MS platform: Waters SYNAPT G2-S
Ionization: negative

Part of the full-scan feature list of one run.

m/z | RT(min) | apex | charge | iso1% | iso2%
228.010 | 12.51 | 3.2e2 | - | - | -
367.158 | 12.54 | 4.8e2 | - | - | -
369.174 | 12.56 | 4.2e2 | - | - | -
186.929 | 12.56 | 3.7e2 | - | - | -
128.928 | 12.56 | 3.5e2 | - | - | -
424.979 | 12.56 | 2.8e2 | - | - | -
208.496 | 12.58 | 3.9e2 | - | - | -
439.274 | 12.58 | 3.6e2 | - | - | -
271.064 | 12.61 | 3.9e2 | - | - | -
332.922 | 12.61 | 3.8e2 | - | - | -
391.226 | 12.63 | 6.3e2 | 1 | 29 | -
353.164 | 12.63 | 3.4e2 | - | - | -
178.051 | 12.66 | 5.6e2 | - | - | -
555.049 | 12.66 | 2.9e2 | - | - | -
244.978 | 12.66 | 2.8e2 | - | - | -
327.127 | 12.67 | 6.6e2 | - | - | -
165.998 | 12.67 | 3.2e2 | - | - | -
425.364 | 12.69 | 7.9e2 | - | - | -
525.291 | 12.69 | 6.3e2 | - | - | -
280.974 | 12.69 | 5.5e2 | - | - | -
491.356 | 12.69 | 4.5e2 | - | - | -
193.087 | 12.69 | 3.1e2 | - | - | -
808.549 | 12.71 | 6.6e2 | - | - | -
215.004 | 12.73 | 4.6e2 | - | - | -
160.018 | 12.73 | 4.4e2 | - | - | -
213.016 | 12.73 | 3.1e2 | - | - | -
835.572 | 12.74 | 3.7e2 | - | - | -
809.552 | 12.76 | 4.4e2 | - | - | -
860.583 | 12.81 | 5.4e2 | - | - | -
201.496 | 12.84 | 2.8e2 | - | - | -
118.925 | 12.86 | 3.2e2 | - | - | -
409.263 | 12.86 | 3.2e2 | - | - | -
834.568 | 12.87 | 4.9e2 | - | - | -
157.012 | 12.87 | 4.0e2 | - | - | -
357.164 | 12.89 | 3.2e2 | - | - | -
439.253 | 12.91 | 1.1e3 | 1 | 29 | -
218.987 | 12.91 | 4.3e2 | - | - | -
695.549 | 12.91 | 4.2e2 | - | - | -
354.144 | 12.91 | 3.8e2 | - | - | -
384.193 | 12.93 | 8.2e2 | - | - | -
861.587 | 12.94 | 3.6e2 | - | - | -
342.143 | 12.94 | 3.0e2 | - | - | -
555.286 | 12.96 | 2.9e2 | - | - | -
121.029 | 12.98 | 6.0e2 | - | - | -
257.048 | 13.02 | 4.3e2 | - | - | -
507.274 | 13.02 | 3.7e2 | - | - | -
209.079 | 13.02 | 3.6e2 | - | - | -
297.152 | 13.02 | 3.5e2 | - | - | -
491.361 | 13.02 | 2.7e2 | - | - | -
738.509 | 13.06 | 2.8e2 | - | - | -
255.233 | 13.06 | 2.7e2 | - | - | -
470.951 | 13.07 | 3.2e2 | - | - | -
385.196 | 13.07 | 2.7e2 | - | - | -
271.064 | 13.09 | 3.8e2 | - | - | -
326.188 | 13.13 | 3.0e2 | - | - | -
327.127 | 13.14 | 6.8e2 | 1 | 29 | -
244.977 | 13.14 | 3.6e2 | - | - | -
382.179 | 13.16 | 3.2e2 | - | - | -
333.005 | 13.18 | 3.6e2 | - | - | -
860.591 | 13.18 | 2.9e2 | - | - | -
233.976 | 13.21 | 3.1e2 | - | - | -
439.380 | 13.22 | 7.3e2 | - | - | -
144.045 | 13.24 | 3.5e2 | - | - | -
200.986 | 13.26 | 9.3e2 | - | - | -
826.562 | 13.26 | 4.3e2 | 1 | 59 | -
184.098 | 13.26 | 2.8e2 | - | - | -
865.506 | 13.27 | 1.8e3 | 1 | 37 | 12
224.002 | 13.27 | 1.2e3 | - | - | -
135.971 | 13.27 | 1.1e3 | - | - | -
289.974 | 13.27 | 9.1e2 | - | - | -
214.974 | 13.27 | 8.9e2 | - | - | -
144.923 | 13.27 | 7.1e2 | - | - | -
201.995 | 13.27 | 6.6e2 | - | - | -
228.981 | 13.27 | 4.8e2 | - | - | -
468.967 | 13.27 | 4.6e2 | - | - | -
117.929 | 13.27 | 3.8e2 | - | - | -
294.183 | 13.27 | 3.7e2 | - | - | -
352.060 | 13.27 | 3.0e2 | - | - | -
215.002 | 13.29 | 4.3e3 | 2 | 16 | -
205.978 | 13.29 | 4.2e3 | - | - | -
160.018 | 13.29 | 4.1e3 | - | - | -
336.031 | 13.29 | 3.5e3 | - | - | -
349.003 | 13.29 | 3.4e3 | - | - | -
258.992 | 13.29 | 3.3e3 | - | - | -
383.082 | 13.29 | 3.1e3 | - | - | -
206.986 | 13.29 | 2.6e3 | - | - | -
231.015 | 13.29 | 2.6e3 | - | - | -
208.993 | 13.29 | 2.5e3 | - | - | -
166.000 | 13.29 | 2.5e3 | - | - | -
268.038 | 13.29 | 2.5e3 | - | - | -
199.007 | 13.29 | 2.4e3 | - | - | -
228.010 | 13.29 | 2.4e3 | - | - | -
377.071 | 13.29 | 2.4e3 | - | - | -
232.976 | 13.29 | 2.1e3 | - | - | -
416.997 | 13.29 | 2.1e3 | - | - | -
418.029 | 13.29 | 2.0e3 | - | - | -
335.023 | 13.29 | 1.9e3 | - | - | -
452.995 | 13.29 | 1.8e3 | - | - | -
175.004 | 13.29 | 1.8e3 | - | - | -
485.020 | 13.29 | 1.8e3 | - | - | -
367.013 | 13.29 | 1.6e3 | - | - | -
121.029 | 13.29 | 1.5e3 | - | - | -
351.020 | 13.29 | 1.5e3 | - | - | -
436.962 | 13.29 | 1.4e3 | - | - | -
333.008 | 13.29 | 1.3e3 | - | - | -
432.992 | 13.29 | 1.3e3 | - | - | -
428.959 | 13.29 | 1.2e3 | - | - | -
369.028 | 13.29 | 1.2e3 | - | - | -
204.981 | 13.29 | 1.1e3 | - | - | -
280.974 | 13.29 | 1.1e3 | - | - | -
500.994 | 13.29 | 1.1e3 | - | - | -
236.007 | 13.29 | 1.0e3 | - | - | -
468.934 | 13.29 | 1.0e3 | - | - | -
252.043 | 13.29 | 1.0e3 | - | - | -
253.051 | 13.29 | 9.3e2 | - | - | -
306.921 | 13.29 | 8.4e2 | - | - | -
254.958 | 13.29 | 7.6e2 | - | - | -
273.076 | 13.29 | 7.5e2 | - | - | -
218.997 | 13.29 | 7.4e2 | - | - | -
214.965 | 13.29 | 7.3e2 | - | - | -
149.995 | 13.29 | 7.2e2 | - | - | -
386.959 | 13.29 | 6.9e2 | - | - | -
529.068 | 13.29 | 5.2e2 | - | - | -
555.049 | 13.29 | 4.1e2 | - | - | -
270.933 | 13.29 | 3.1e2 | - | - | -
571.288 | 13.31 | 6.0e2 | - | - | -
348.897 | 13.31 | 5.3e2 | - | - | -
599.321 | 13.31 | 3.7e2 | - | - | -
192.929 | 13.34 | 2.4e3 | - | - | -
793.405 | 13.34 | 2.9e2 | - | - | -
146.961 | 13.36 | 2.2e3 | - | - | -
434.873 | 13.36 | 1.7e3 | - | - | -
319.891 | 13.36 | 1.3e3 | - | - | -
310.871 | 13.36 | 6.0e2 | - | - | -
450.847 | 13.36 | 4.4e2 | - | - | -
500.729 | 13.36 | 3.1e2 | - | - | -
176.961 | 13.36 | 3.0e2 | - | - | -
102.970 | 13.36 | 2.9e2 | - | - | -
955.458 | 13.39 | 1.2e3 | 1 | 64 | -
200.881 | 13.41 | 4.1e2 | - | - | -
445.848 | 13.41 | 3.0e2 | - | - | -
116.928 | 13.42 | 1.0e3 | - | - | -
500.230 | 13.42 | 5.9e2 | - | - | -
164.927 | 13.44 | 6.2e2 | - | - | -
246.887 | 13.44 | 3.4e2 | - | - | -
555.045 | 13.46 | 3.5e2 | - | - | -
232.976 | 13.47 | 4.7e2 | - | - | -
324.864 | 13.47 | 3.3e2 | - | - | -
207.994 | 13.49 | 2.0e3 | - | - | -
411.979 | 13.49 | 1.6e3 | - | - | -
200.995 | 13.49 | 1.5e3 | - | - | -
321.044 | 13.49 | 1.4e3 | - | - | -
310.859 | 13.49 | 8.2e2 | - | - | -
215.002 | 13.49 | 7.2e2 | 2 | 22 | -
160.842 | 13.49 | 7.2e2 | - | - | -
160.018 | 13.49 | 7.1e2 | - | - | -
200.986 | 13.49 | 5.6e2 | - | - | -
199.007 | 13.49 | 5.4e2 | - | - | -
205.980 | 13.49 | 4.4e2 | - | - | -
438.960 | 13.49 | 4.0e2 | - | - | -
121.029 | 13.49 | 3.6e2 | - | - | -
208.993 | 13.49 | 3.4e2 | - | - | -
400.999 | 13.49 | 3.2e2 | - | - | -
330.807 | 13.49 | 2.8e2 | - | - | -
342.836 | 13.49 | 2.8e2 | - | - | -
180.900 | 13.51 | 1.4e3 | - | - | -
422.984 | 13.51 | 1.4e3 | - | - | -
215.991 | 13.51 | 1.0e3 | - | - | -
162.839 | 13.51 | 8.3e2 | - | - | -
326.831 | 13.51 | 8.2e2 | - | - | -
213.976 | 13.51 | 7.1e2 | 2 | 21 | -
186.856 | 13.51 | 6.5e2 | - | - | -
182.897 | 13.51 | 5.8e2 | - | - | -
173.998 | 13.51 | 5.7e2 | - | - | -
228.011 | 13.51 | 5.2e2 | - | - | -
336.030 | 13.51 | 5.0e2 | - | - | -
170.871 | 13.51 | 4.8e2 | - | - | -
332.788 | 13.51 | 4.4e2 | - | - | -
126.881 | 13.51 | 4.3e2 | - | - | -
184.876 | 13.51 | 4.1e2 | - | - | -
172.867 | 13.51 | 2.6e2 | - | - | -
320.887 | 13.53 | 2.9e3 | - | - | -
320.036 | 13.53 | 7.0e2 | - | - | -
136.910 | 13.53 | 6.9e2 | - | - | -
231.015 | 13.53 | 6.1e2 | - | - | -
337.039 | 13.53 | 4.5e2 | - | - | -
538.750 | 13.53 | 4.4e2 | - | - | -
308.864 | 13.53 | 4.4e2 | - | - | -
500.927 | 13.53 | 4.3e2 | - | - | -
438.978 | 13.53 | 3.9e2 | - | - | -
134.865 | 13.53 | 3.6e2 | - | - | -
259.872 | 13.53 | 3.5e2 | - | - | -
250.841 | 13.53 | 3.1e2 | - | - | -
188.854 | 13.53 | 3.1e2 | - | - | -
456.792 | 13.53 | 2.9e2 | - | - | -
174.499 | 13.53 | 2.8e2 | - | - | -
218.869 | 13.53 | 2.8e2 | - | - | -
102.948 | 13.54 | 2.0e3 | - | - | -
240.911 | 13.54 | 9.5e2 | - | - | -
554.721 | 13.54 | 5.7e2 | - | - | -
